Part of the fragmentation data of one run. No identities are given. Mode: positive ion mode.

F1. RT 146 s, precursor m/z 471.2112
109.029 : 6.66
127.039 : 11.52
144.064 : 4.74
160.068 : 8.07
163.043 : 5.51
167.104 : 4.86
209.151 : 6.66
218.091 : 4.86
307.105 : 5.89
307.145 : 4.74
325.146 : 5.12
326.139 : 5.12
359.336 : 4.74
380.073 : 6.79
426.147 : 8.71
427.167 : 4.74
469.246 : 5.25
471.208 : 100.00

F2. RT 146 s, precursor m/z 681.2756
79.052 : 10.71
137.062 : 12.65
140.072 : 17.76
163.107 : 11.92
207.060 : 29.20
255.113 : 11.92
259.109 : 43.55
301.119 : 54.74
302.117 : 14.84
319.128 : 100.00
320.121 : 9.97
337.138 : 59.86
337.234 : 10.71
338.141 : 25.05
371.060 : 10.71
382.140 : 11.19
510.190 : 10.46
524.197 : 9.97

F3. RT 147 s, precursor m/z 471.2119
127.038 : 5.92
133.084 : 2.47
145.051 : 2.89
160.074 : 15.37
161.075 : 5.08
191.082 : 3.31
205.135 : 2.40
223.135 : 2.54
225.152 : 3.38
249.066 : 4.51
264.104 : 3.52
265.178 : 3.24
317.039 : 2.47
341.989 : 2.47
426.156 : 8.25
427.149 : 4.16
469.298 : 2.54
471.211 : 100.00

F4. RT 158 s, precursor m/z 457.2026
123.118 : 2.17
129.033 : 2.46
147.047 : 6.06
151.076 : 2.31
151.115 : 2.53
191.140 : 3.32
211.134 : 2.96
213.086 : 2.17
253.117 : 2.82
297.085 : 2.82
298.145 : 5.27
300.122 : 3.32
309.197 : 2.38
317.121 : 4.33
394.201 : 2.24
455.162 : 4.62
455.231 : 6.79
457.204 : 100.00

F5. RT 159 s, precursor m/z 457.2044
93.072 : 4.70
97.046 : 4.56
137.070 : 4.42
148.051 : 4.42
178.091 : 5.55
206.982 : 4.99
208.996 : 4.99
243.061 : 6.70
281.105 : 6.56
295.108 : 4.56
299.113 : 8.12
308.125 : 4.99
310.691 : 5.98
367.121 : 4.42
439.223 : 4.70
455.142 : 6.12
455.217 : 12.96
457.204 : 100.00

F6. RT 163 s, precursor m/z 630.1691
85.026 : 7.29
129.055 : 9.64
147.063 : 8.53
153.017 : 27.17
177.052 : 16.92
303.086 : 100.00
304.089 : 24.15
345.097 : 7.72
377.054 : 7.29
431.134 : 8.71
449.145 : 18.16
450.145 : 7.90
465.141 : 26.61
466.143 : 6.92
476.116 : 17.48
477.116 : 9.76
611.193 : 6.55
630.168 : 12.48

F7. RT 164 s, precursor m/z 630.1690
85.028 : 6.79
129.052 : 7.40
147.061 : 5.00
153.018 : 18.01
177.052 : 12.50
195.028 : 5.92
303.085 : 100.00
304.089 : 17.09
331.099 : 9.03
345.097 : 8.78
431.136 : 5.71
449.144 : 24.84
465.136 : 21.37
466.140 : 6.58
476.115 : 13.27
477.123 : 7.35
611.206 : 10.25
630.167 : 8.22

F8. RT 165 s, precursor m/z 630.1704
85.027 : 13.39
129.053 : 7.78
147.063 : 6.54
153.019 : 19.10
177.054 : 13.27
178.054 : 5.27
301.068 : 9.44
303.086 : 100.00
304.086 : 12.12
359.040 : 6.68
449.144 : 17.74
450.144 : 6.46
465.140 : 27.39
466.137 : 6.28
476.109 : 18.44
477.118 : 8.56
611.197 : 9.84
630.174 : 9.80

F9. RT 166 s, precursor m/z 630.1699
129.052 : 9.23
147.063 : 9.94
153.017 : 9.86
177.051 : 11.06
301.069 : 6.18
303.085 : 100.00
304.087 : 15.71
331.096 : 6.88
377.053 : 12.06
431.127 : 6.22
449.146 : 23.38
450.151 : 5.55
465.137 : 21.56
466.139 : 5.62
476.117 : 22.94
611.194 : 6.85
627.351 : 5.36
630.169 : 11.32

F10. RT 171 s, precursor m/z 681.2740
147.118 : 17.11
149.095 : 19.37
167.106 : 25.22
233.115 : 24.33
259.110 : 71.63
301.118 : 100.00
319.044 : 18.92
319.127 : 72.07
332.130 : 17.57
337.140 : 79.74
338.138 : 22.52
345.134 : 18.92
347.036 : 22.52
353.131 : 18.02
377.088 : 40.55
393.112 : 18.92
675.734 : 18.92
678.312 : 19.37

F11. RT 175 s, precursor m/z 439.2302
82.072 : 4.98
85.032 : 4.17
105.010 : 4.50
128.087 : 5.94
133.066 : 4.82
153.131 : 5.30
155.142 : 6.58
203.050 : 4.65
204.053 : 5.30
227.165 : 4.17
259.122 : 4.33
259.182 : 4.65
285.056 : 5.46
331.076 : 4.33
346.688 : 5.14
394.148 : 4.50
437.193 : 4.82
439.229 : 100.00

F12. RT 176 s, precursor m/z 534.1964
121.098 : 15.77
158.104 : 14.65
160.075 : 11.27
163.057 : 12.95
175.155 : 10.42
178.050 : 36.89
206.045 : 100.00
207.064 : 18.03
229.120 : 10.14
233.156 : 16.61
253.182 : 10.71
293.139 : 11.83
321.235 : 10.71
471.168 : 10.14
495.278 : 10.14
516.187 : 72.12
517.195 : 39.99
534.194 : 15.21

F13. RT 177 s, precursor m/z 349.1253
107.083 : 6.03
117.069 : 7.45
145.034 : 9.58
157.093 : 6.74
171.137 : 7.09
175.039 : 7.09
183.097 : 14.18
195.099 : 7.45
213.107 : 12.41
236.118 : 7.09
245.119 : 56.40
256.074 : 13.48
261.130 : 6.74
272.029 : 9.58
309.127 : 8.15
311.150 : 6.74
347.095 : 7.80
349.127 : 100.00

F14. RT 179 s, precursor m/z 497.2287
105.022 : 15.14
127.039 : 14.34
154.044 : 14.34
160.073 : 26.29
166.048 : 12.74
177.052 : 20.72
190.099 : 17.13
197.153 : 13.15
214.129 : 13.15
216.046 : 16.33
234.107 : 17.53
290.113 : 15.14
297.245 : 15.54
299.251 : 18.32
329.108 : 15.14
433.185 : 13.15
453.209 : 21.91
497.233 : 100.00

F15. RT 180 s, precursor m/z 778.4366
153.019 : 10.19
162.049 : 8.26
175.029 : 6.50
177.060 : 13.88
205.122 : 8.09
207.067 : 9.14
219.060 : 6.50
226.122 : 7.21
395.164 : 7.91
473.171 : 8.61
536.210 : 6.85
730.106 : 7.21
733.442 : 8.26
741.284 : 7.56
761.415 : 6.85
775.331 : 12.83
776.288 : 10.02
778.436 : 100.00

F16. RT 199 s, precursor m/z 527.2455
121.101 : 8.25
135.111 : 7.97
150.095 : 6.29
212.049 : 8.81
276.095 : 6.57
287.038 : 12.73
289.053 : 20.56
290.063 : 8.11
291.268 : 6.43
307.260 : 11.05
308.280 : 9.23
309.279 : 21.40
327.291 : 7.55
448.667 : 7.14
524.226 : 26.03
524.285 : 7.41
525.229 : 48.54
527.246 : 100.00

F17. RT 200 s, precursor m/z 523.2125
81.072 : 15.70
95.087 : 19.57
109.097 : 22.95
127.036 : 14.73
191.177 : 13.53
205.055 : 15.22
221.188 : 27.29
272.125 : 14.49
274.109 : 21.50
275.091 : 43.24
281.175 : 15.45
287.036 : 13.53
289.252 : 32.62
307.263 : 36.47
327.288 : 26.56
479.227 : 20.53
507.225 : 15.45
523.212 : 100.00

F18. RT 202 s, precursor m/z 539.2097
95.049 : 15.03
191.118 : 14.05
199.128 : 13.07
215.063 : 12.74
235.162 : 13.07
273.150 : 28.76
287.221 : 13.07
291.156 : 61.77
305.242 : 22.55
307.262 : 13.07
353.114 : 13.40
497.241 : 14.71
506.189 : 24.84
507.502 : 15.03
536.224 : 14.38
537.229 : 23.21
537.266 : 22.55
539.215 : 100.00

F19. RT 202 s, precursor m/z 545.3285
85.067 : 10.77
131.048 : 12.99
201.159 : 12.15
203.046 : 16.03
207.058 : 11.05
213.086 : 17.41
215.183 : 8.56
219.110 : 8.56
231.103 : 11.60
305.048 : 8.84
351.248 : 10.22
363.255 : 9.94
365.267 : 10.22
441.198 : 10.22
491.353 : 8.84
543.215 : 19.89
543.319 : 83.15
545.330 : 100.00

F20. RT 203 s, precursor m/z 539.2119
85.029 : 24.90
167.104 : 15.56
192.006 : 13.23
205.087 : 12.45
238.168 : 12.45
249.080 : 14.39
273.152 : 13.62
291.151 : 26.46
293.157 : 20.62
307.269 : 21.01
320.267 : 13.23
350.682 : 15.56
465.215 : 15.17
486.180 : 20.62
497.233 : 15.95
506.196 : 28.03
537.265 : 50.59
539.208 : 100.00

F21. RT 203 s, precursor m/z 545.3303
97.053 : 13.64
123.111 : 12.50
159.081 : 10.99
169.108 : 13.64
175.043 : 19.32
193.119 : 16.28
195.076 : 15.15
231.048 : 16.66
238.187 : 12.88
307.083 : 18.18
316.204 : 12.88
364.259 : 11.36
373.106 : 11.36
440.174 : 11.36
471.193 : 11.74
543.267 : 21.22
543.313 : 93.95
545.330 : 100.00

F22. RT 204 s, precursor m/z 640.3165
121.101 : 8.70
147.115 : 5.12
161.131 : 4.44
163.063 : 5.41
207.062 : 10.34
207.140 : 11.02
269.171 : 4.83
281.177 : 100.00
282.176 : 24.54
311.145 : 5.41
316.057 : 15.55
331.081 : 42.70
331.123 : 10.63
339.103 : 5.60
443.229 : 7.24
483.212 : 6.18
637.191 : 7.64
638.186 : 7.82

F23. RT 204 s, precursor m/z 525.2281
135.133 : 8.54
145.031 : 12.36
145.055 : 10.11
147.115 : 8.76
177.058 : 17.98
207.063 : 8.54
232.124 : 9.22
245.062 : 8.54
289.054 : 26.51
289.252 : 10.78
307.262 : 8.99
327.292 : 9.22
343.284 : 13.04
481.255 : 30.79
482.254 : 10.56
523.222 : 26.98
523.294 : 62.01
525.227 : 100.00

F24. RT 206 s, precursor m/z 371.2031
98.976 : 7.67
119.054 : 11.35
150.028 : 6.13
151.116 : 6.44
159.117 : 5.22
160.052 : 8.89
175.053 : 9.51
188.098 : 7.98
207.061 : 21.47
235.013 : 7.98
245.071 : 4.29
246.115 : 10.43
326.655 : 3.68
341.148 : 7.67
352.115 : 6.75
356.158 : 7.98
371.200 : 100.00

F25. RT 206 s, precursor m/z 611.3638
123.114 : 23.01
147.118 : 20.64
151.147 : 16.99
153.128 : 31.18
161.133 : 17.20
165.128 : 41.28
271.244 : 17.64
279.269 : 18.71
289.252 : 74.41
291.270 : 73.34
307.261 : 88.18
308.265 : 16.77
309.279 : 49.02
325.269 : 18.92
327.288 : 100.00
328.293 : 23.23
345.298 : 17.85
609.281 : 31.62

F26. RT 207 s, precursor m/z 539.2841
122.106 : 8.18
149.084 : 8.71
167.111 : 10.29
207.066 : 8.18
207.133 : 10.55
208.070 : 10.29
235.179 : 17.15
239.065 : 10.03
287.038 : 8.18
289.056 : 11.87
293.135 : 9.76
337.930 : 9.50
371.061 : 9.76
421.128 : 8.71
451.492 : 8.71
537.234 : 27.17
537.280 : 14.51
539.280 : 100.00

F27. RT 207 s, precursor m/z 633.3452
186.039 : 6.37
213.088 : 5.82
289.049 : 16.91
307.128 : 6.37
331.077 : 6.73
342.152 : 7.28
365.268 : 8.18
383.282 : 8.00
437.259 : 7.64
446.291 : 6.91
535.221 : 9.82
545.350 : 10.55
546.333 : 9.09
554.772 : 6.37
570.326 : 7.45
587.401 : 6.37
630.317 : 9.09
631.327 : 100.00

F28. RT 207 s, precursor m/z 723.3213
138.093 : 7.17
166.087 : 17.76
207.066 : 11.32
212.095 : 7.74
251.119 : 8.59
265.092 : 7.59
283.104 : 8.31
293.090 : 8.31
297.119 : 10.74
325.116 : 10.74
341.122 : 11.03
369.139 : 15.19
488.186 : 10.74
534.222 : 63.33
535.223 : 23.35
566.253 : 100.00
567.253 : 45.56
568.263 : 9.89

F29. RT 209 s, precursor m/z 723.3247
145.046 : 19.87
147.040 : 12.94
166.085 : 45.75
172.040 : 20.83
177.050 : 12.62
180.092 : 12.62
207.055 : 25.88
207.068 : 33.76
303.140 : 18.30
325.116 : 12.62
353.105 : 17.66
365.169 : 12.62
383.245 : 12.94
534.220 : 43.85
535.229 : 13.24
566.251 : 100.00
567.260 : 28.39
568.263 : 22.72

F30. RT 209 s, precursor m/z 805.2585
125.060 : 11.77
129.047 : 13.55
143.074 : 14.58
149.059 : 53.71
153.017 : 90.53
153.053 : 26.86
179.031 : 26.86
187.109 : 13.05
195.067 : 60.11
255.084 : 12.54
495.130 : 34.01
496.112 : 11.51
497.144 : 100.00
498.154 : 32.23
607.197 : 11.77
657.185 : 16.37
658.183 : 19.43
803.255 : 11.51

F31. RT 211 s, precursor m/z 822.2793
115.057 : 10.94
149.059 : 28.44
153.018 : 14.38
153.048 : 15.31
177.055 : 12.50
179.030 : 27.81
180.038 : 11.25
203.109 : 11.88
207.065 : 13.75
281.082 : 12.82
293.054 : 10.94
308.097 : 12.19
497.140 : 100.00
498.152 : 34.69
607.179 : 10.94
633.180 : 14.06
643.214 : 14.06
820.208 : 14.06

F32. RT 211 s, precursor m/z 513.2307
93.076 : 10.36
120.080 : 10.06
121.098 : 8.23
191.084 : 9.15
208.998 : 7.93
231.053 : 10.97
307.033 : 8.54
338.061 : 7.93
349.236 : 8.23
391.172 : 13.11
399.187 : 12.19
428.124 : 7.93
467.229 : 18.60
471.165 : 9.15
479.197 : 8.23
495.208 : 10.67
511.217 : 21.64
513.232 : 100.00

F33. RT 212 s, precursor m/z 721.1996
121.100 : 3.63
147.037 : 3.45
175.038 : 23.00
177.053 : 4.19
207.065 : 100.00
208.069 : 15.17
315.047 : 5.12
316.057 : 4.75
317.057 : 5.22
370.129 : 3.72
413.116 : 9.03
440.237 : 4.10
507.193 : 3.07
575.168 : 3.16
623.324 : 3.82

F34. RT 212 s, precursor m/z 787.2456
127.038 : 10.53
129.060 : 12.13
135.046 : 9.38
147.065 : 10.75
153.020 : 21.97
177.054 : 11.90
179.036 : 12.13
279.063 : 32.50
280.071 : 9.38
283.091 : 13.50
311.091 : 100.00
312.092 : 15.78
355.082 : 9.61
446.156 : 9.16
479.139 : 53.08
480.139 : 31.57
783.460 : 10.75
785.319 : 9.16

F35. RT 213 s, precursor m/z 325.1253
81.030 : 8.31
93.071 : 8.31
112.996 : 7.48
117.086 : 7.20
123.116 : 11.91
137.140 : 7.76
173.109 : 9.42
192.121 : 7.76
202.989 : 9.42
209.130 : 9.69
245.009 : 7.76
289.198 : 6.65
300.152 : 8.86
301.680 : 9.69
308.088 : 6.93
315.139 : 8.31
323.148 : 16.35
325.125 : 100.00

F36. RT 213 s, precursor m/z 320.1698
81.081 : 9.16
97.100 : 9.89
99.045 : 100.00
100.043 : 6.23
113.060 : 8.79
135.079 : 9.16
145.045 : 6.23
159.032 : 6.59
189.056 : 8.42
207.094 : 10.62
219.020 : 6.59
228.121 : 8.79
244.090 : 6.96
263.001 : 10.25
274.999 : 6.59
281.102 : 6.59
301.213 : 9.16
303.241 : 9.16

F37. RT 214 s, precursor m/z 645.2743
140.079 : 2.16
156.039 : 1.73
177.055 : 2.22
250.105 : 3.70
257.135 : 1.98
281.174 : 5.12
283.179 : 2.10
285.121 : 7.65
303.140 : 4.01
368.671 : 2.16
376.664 : 4.26
483.212 : 11.48
484.226 : 2.28
629.216 : 2.04
638.755 : 1.79
643.263 : 2.28
643.326 : 1.98
645.271 : 100.00

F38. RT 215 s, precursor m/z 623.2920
145.100 : 3.91
147.118 : 5.08
163.055 : 3.91
207.137 : 14.11
281.174 : 100.00
282.175 : 25.05
299.185 : 48.34
300.190 : 11.18
305.242 : 3.31
307.259 : 5.50
323.261 : 6.89
325.271 : 3.96

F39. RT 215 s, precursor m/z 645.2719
83.051 : 2.53
140.066 : 3.04
205.074 : 3.11
215.119 : 3.55
228.116 : 3.11
259.074 : 2.82
281.185 : 3.26
285.125 : 14.83
286.133 : 6.15
301.118 : 4.34
303.132 : 16.36
473.224 : 2.60
483.220 : 13.46
484.220 : 4.99
566.221 : 2.89
642.254 : 2.75
643.318 : 3.18
645.272 : 100.00

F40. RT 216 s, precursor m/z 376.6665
107.049 : 4.83
121.061 : 5.90
176.063 : 4.29
187.160 : 4.29
228.055 : 6.44
244.079 : 7.15
259.115 : 10.91
280.214 : 6.80
292.140 : 8.23
293.135 : 5.01
311.113 : 6.62
326.154 : 4.83
340.662 : 12.52
354.650 : 48.49
355.162 : 8.76
367.666 : 6.62
367.716 : 6.62
376.668 : 100.00

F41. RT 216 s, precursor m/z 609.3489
81.068 : 28.76
111.086 : 30.13
137.094 : 25.56
155.104 : 22.38
163.107 : 26.93
169.127 : 26.93
207.066 : 53.86
208.077 : 33.33
289.252 : 75.34
291.271 : 28.76
307.265 : 100.00
308.261 : 35.16
323.258 : 48.41
324.262 : 24.21
325.274 : 52.05
361.090 : 64.40
571.311 : 28.76
606.417 : 43.38

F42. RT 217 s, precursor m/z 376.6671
97.026 : 6.90
127.033 : 14.53
176.865 : 5.66
198.069 : 7.14
202.106 : 6.65
227.104 : 5.66
230.052 : 5.91
265.097 : 5.91
277.117 : 8.62
293.150 : 10.10
305.115 : 7.39
335.142 : 8.62
340.659 : 11.08
354.654 : 41.63
355.160 : 13.31
355.651 : 8.13
375.143 : 5.91
376.667 : 100.00

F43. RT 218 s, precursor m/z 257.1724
89.067 : 13.85
95.050 : 5.07
257.172 : 100.00

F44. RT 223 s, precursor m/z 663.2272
95.092 : 7.21
115.081 : 6.82
121.099 : 28.47
122.104 : 21.84
123.113 : 6.43
149.095 : 100.00
150.095 : 12.48
176.072 : 6.82
190.165 : 6.63
193.086 : 7.60
217.025 : 8.58
217.049 : 11.30
311.122 : 9.55
353.081 : 19.69
361.092 : 7.60
440.161 : 6.82
648.438 : 6.82
655.185 : 6.43

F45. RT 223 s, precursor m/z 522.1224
85.030 : 11.93
121.096 : 7.41
133.084 : 10.49
177.053 : 9.88
193.058 : 6.79
202.093 : 7.20
213.047 : 7.61
231.048 : 7.82
235.171 : 9.88
262.089 : 7.61
273.150 : 6.79
274.068 : 100.00
275.074 : 26.12
370.403 : 7.41
519.185 : 10.08
519.764 : 8.23
520.329 : 7.41
522.123 : 70.17

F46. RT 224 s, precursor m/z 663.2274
93.069 : 14.27
119.086 : 5.97
121.100 : 42.07
127.041 : 9.46
131.083 : 13.83
149.095 : 100.00
150.100 : 15.87
207.064 : 8.59
209.043 : 4.80
217.047 : 20.67
247.056 : 5.82
263.060 : 5.09
275.203 : 5.82
301.063 : 6.26
354.072 : 6.26
413.216 : 4.95
531.180 : 6.55
663.218 : 5.24

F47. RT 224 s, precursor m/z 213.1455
97.074 : 6.31
128.062 : 5.99
133.084 : 6.62
135.120 : 4.42
159.117 : 4.42
213.146 : 100.00

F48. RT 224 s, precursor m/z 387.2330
114.051 : 1.94
214.160 : 2.34
221.134 : 2.67
259.113 : 3.07
269.156 : 2.91
270.086 : 2.18
270.144 : 2.75
271.162 : 2.42
291.147 : 1.94
301.075 : 2.99
303.028 : 3.07
306.110 : 1.94
309.131 : 2.26
343.154 : 2.59
368.268 : 3.64
369.080 : 3.23
385.227 : 3.64
387.235 : 100.00

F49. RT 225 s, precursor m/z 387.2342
98.975 : 2.34
164.116 : 1.92
201.004 : 1.84
269.133 : 6.60
291.222 : 3.26
300.185 : 2.42
308.067 : 2.67
316.057 : 3.26
327.227 : 2.09
328.129 : 1.84
337.020 : 2.01
341.063 : 2.17
343.141 : 1.92
357.099 : 1.84
367.660 : 2.01
374.095 : 2.01
385.215 : 2.51
387.235 : 100.00

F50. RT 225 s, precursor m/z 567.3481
95.085 : 15.76
127.036 : 13.87
167.088 : 10.71
185.089 : 8.19
224.103 : 9.45
242.116 : 12.82
243.138 : 9.45
247.239 : 8.19
249.063 : 8.19
284.262 : 10.93
327.194 : 11.55
355.196 : 18.27
426.269 : 12.18
454.268 : 16.38
495.287 : 8.40
539.351 : 9.24
564.245 : 8.19
567.354 : 100.00

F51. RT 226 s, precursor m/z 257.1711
122.101 : 11.51
163.148 : 6.90
172.944 : 4.86
174.051 : 5.63
198.135 : 7.16
226.064 : 6.40
228.099 : 6.65
231.017 : 8.44
232.012 : 5.37
233.081 : 4.61
239.145 : 5.88
257.172 : 100.00

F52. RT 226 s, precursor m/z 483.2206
111.037 : 4.10
113.057 : 4.21
120.052 : 3.41
122.061 : 3.98
161.131 : 3.53
171.110 : 3.64
201.159 : 4.32
207.144 : 3.75
217.157 : 3.53
248.084 : 3.53
249.069 : 3.87
267.014 : 3.41
321.184 : 4.78
323.114 : 3.87
354.118 : 4.66
368.106 : 3.98
443.046 : 3.30
483.221 : 100.00

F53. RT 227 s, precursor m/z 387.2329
102.072 : 10.23
116.983 : 9.47
121.107 : 9.47
141.097 : 12.88
157.113 : 13.64
201.048 : 14.77
207.074 : 11.74
236.992 : 10.61
252.115 : 14.01
279.033 : 10.23
313.081 : 9.47
319.084 : 9.85
337.078 : 9.09
349.254 : 12.50
371.229 : 13.26
377.088 : 17.04
380.160 : 11.36
387.233 : 100.00

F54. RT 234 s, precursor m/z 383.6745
136.078 : 1.54
165.070 : 1.34
260.131 : 1.36
270.098 : 1.39
298.126 : 2.38
309.123 : 1.41
313.134 : 1.60
326.168 : 1.44
360.673 : 3.35
368.671 : 7.98
369.164 : 1.28
369.679 : 3.25
374.668 : 11.29
375.173 : 8.30
375.678 : 1.73
376.675 : 1.52
377.183 : 1.23
383.675 : 100.00

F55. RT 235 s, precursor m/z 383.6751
169.025 : 1.19
176.070 : 1.33
188.089 : 1.43
264.102 : 1.63
269.093 : 1.33
321.151 : 1.94
341.163 : 2.35
347.166 : 1.19
352.157 : 1.50
354.670 : 2.59
361.170 : 2.38
361.198 : 1.80
361.665 : 2.86
368.669 : 3.61
369.177 : 2.31
374.672 : 11.64
375.163 : 3.03
383.675 : 100.00

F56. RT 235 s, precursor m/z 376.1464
122.060 : 2.70
128.026 : 3.63
130.066 : 11.35
131.070 : 8.18
151.055 : 3.07
170.037 : 2.60
198.031 : 2.70
221.068 : 2.60
239.072 : 3.07
250.079 : 3.63
269.090 : 2.98
286.066 : 3.07
293.131 : 3.26
323.113 : 2.79
358.152 : 2.70
362.141 : 5.02
374.176 : 4.65
376.148 : 100.00

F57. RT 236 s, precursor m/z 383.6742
130.066 : 7.87
135.104 : 6.68
165.094 : 6.45
170.100 : 5.97
177.056 : 5.73
230.128 : 6.45
239.101 : 8.11
257.140 : 7.87
275.206 : 6.45
288.139 : 5.97
307.153 : 5.73
313.134 : 6.92
340.967 : 6.92
369.682 : 10.02
370.171 : 7.64
374.677 : 19.34
376.764 : 5.97
383.670 : 100.00

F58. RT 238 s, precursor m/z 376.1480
130.064 : 11.88
151.047 : 10.89
153.089 : 7.59
172.043 : 7.92
174.061 : 7.92
211.037 : 8.91
258.069 : 10.56
275.094 : 8.25
286.083 : 8.25
296.091 : 7.92
313.118 : 11.55
323.077 : 8.58
328.138 : 7.59
330.147 : 7.92
332.030 : 11.55
344.662 : 13.87
345.128 : 7.92
376.147 : 100.00

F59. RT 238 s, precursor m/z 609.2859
109.101 : 20.92
121.069 : 17.72
123.118 : 21.63
135.118 : 16.66
159.118 : 19.86
177.053 : 19.51
221.203 : 13.48
288.235 : 13.48
289.047 : 28.37
322.242 : 13.83
353.189 : 13.48
383.681 : 18.80
395.207 : 20.21
449.287 : 15.95
573.287 : 13.83
591.278 : 16.66
607.276 : 30.49
609.286 : 100.00

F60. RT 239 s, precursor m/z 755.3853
163.055 : 9.13
165.090 : 100.00
166.098 : 19.18
169.089 : 11.41
231.070 : 14.84
251.049 : 8.67
337.247 : 9.36
345.055 : 19.63
346.065 : 36.77
443.142 : 16.89
444.133 : 15.53
444.163 : 15.30
489.323 : 47.49
490.326 : 13.46
491.332 : 15.53
507.329 : 23.97
508.335 : 8.67
729.177 : 9.59

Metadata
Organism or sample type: Citrus sinensis
MS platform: maXis 4G
Study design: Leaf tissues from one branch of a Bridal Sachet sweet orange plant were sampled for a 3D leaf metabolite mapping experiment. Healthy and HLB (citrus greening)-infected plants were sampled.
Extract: ethanol (100%)
Material: leaf
Data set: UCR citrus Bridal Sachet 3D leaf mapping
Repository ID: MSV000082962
